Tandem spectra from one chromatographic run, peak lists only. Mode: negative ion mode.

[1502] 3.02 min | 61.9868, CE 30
n|M/Z|relative abundance
1|61.9868|100.0

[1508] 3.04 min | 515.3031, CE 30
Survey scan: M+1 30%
n|M/Z|relative abundance
1|52.0668|1.5
2|239.8234|1.6
3|301.3775|1.8
4|304.1945|1.9
5|515.3034|100.0

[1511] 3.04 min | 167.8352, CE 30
n|M/Z|relative abundance
1|132.8662|100.0
2|167.8349|21.3

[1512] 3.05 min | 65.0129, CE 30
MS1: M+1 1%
n|M/Z|relative abundance
1|53.1232|1.0
2|56.9518|1.0
3|65.0129|100.0

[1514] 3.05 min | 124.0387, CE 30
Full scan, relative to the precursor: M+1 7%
n|M/Z|relative abundance
1|50.0141|1.4
2|68.9616|1.4
3|96.0438|7.1
4|109.0152|29.4
5|119.8765|1.2
6|124.0387|100.0

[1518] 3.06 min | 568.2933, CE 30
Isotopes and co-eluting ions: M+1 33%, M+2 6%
n|M/Z|relative abundance
1|96.9584|21.8
2|197.0876|5.3
3|304.1980|1.1
4|396.2924|0.7
5|454.3988|0.7
6|508.1945|1.1
7|508.2725|19.3
8|568.2928|100.0

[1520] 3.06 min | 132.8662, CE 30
n|M/Z|relative abundance
1|55.4124|1.7
2|56.5361|1.7
3|88.9081|1.7
4|100.1409|1.8
5|100.5333|1.6
6|132.8662|100.0

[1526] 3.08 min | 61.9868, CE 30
n|M/Z|relative abundance
1|61.9868|100.0

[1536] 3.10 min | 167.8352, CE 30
n|M/Z|relative abundance
1|132.8662|100.0
2|167.8353|17.7

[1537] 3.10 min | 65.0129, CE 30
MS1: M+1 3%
n|M/Z|relative abundance
1|55.0129|1.2
2|65.0129|100.0

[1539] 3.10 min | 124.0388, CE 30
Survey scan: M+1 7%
n|M/Z|relative abundance
1|57.4705|4.2
2|59.0190|3.1
3|61.4719|3.4
4|65.8381|4.0
5|66.6126|3.3
6|109.0158|25.7
7|124.0388|100.0

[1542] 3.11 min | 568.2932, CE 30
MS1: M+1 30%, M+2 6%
n|M/Z|relative abundance
1|96.9585|21.8
2|118.8612|0.8
3|120.9993|0.8
4|170.9658|0.9
5|197.0861|6.0
6|233.1967|0.9
7|304.2120|1.8
8|508.2717|18.4
9|568.2930|100.0

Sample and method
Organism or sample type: Homo sapiens
Mass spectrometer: Thermo Q Exactive Plus Orbitrap
Run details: method: HILIC, negative mode; material: jejunum lumen supernatant; time: time point 12; factor: Time point 12
Data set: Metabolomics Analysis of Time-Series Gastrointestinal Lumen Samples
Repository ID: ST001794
